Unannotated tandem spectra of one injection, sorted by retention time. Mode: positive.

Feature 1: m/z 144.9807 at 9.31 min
121.9650 100
144.9807 11
103.9546 11
100.1111 10

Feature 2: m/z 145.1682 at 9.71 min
121.9644 100
103.9541 19

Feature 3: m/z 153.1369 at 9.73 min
153.1371 100
89.0012 10
98.0063 5
117.9583 4
112.0168 3
101.0102 2
135.9688 2
140.9741 1
79.9959 1

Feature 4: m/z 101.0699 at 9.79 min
101.0702 100
96.9414 2

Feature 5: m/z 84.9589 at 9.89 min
84.9590 100
85.0390 26
85.0753 15
85.0472 10

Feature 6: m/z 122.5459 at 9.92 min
79.0173 100
88.0224 48

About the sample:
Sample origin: Homo sapiens
Mass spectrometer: Q Exactive
Study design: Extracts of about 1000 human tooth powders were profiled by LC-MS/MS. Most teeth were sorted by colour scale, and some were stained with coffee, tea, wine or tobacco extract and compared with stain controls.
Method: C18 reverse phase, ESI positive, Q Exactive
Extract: methanol-water (1:1)
Clinical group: no disease reported
Material: tooth powder
Study: phase2 1000 teeth
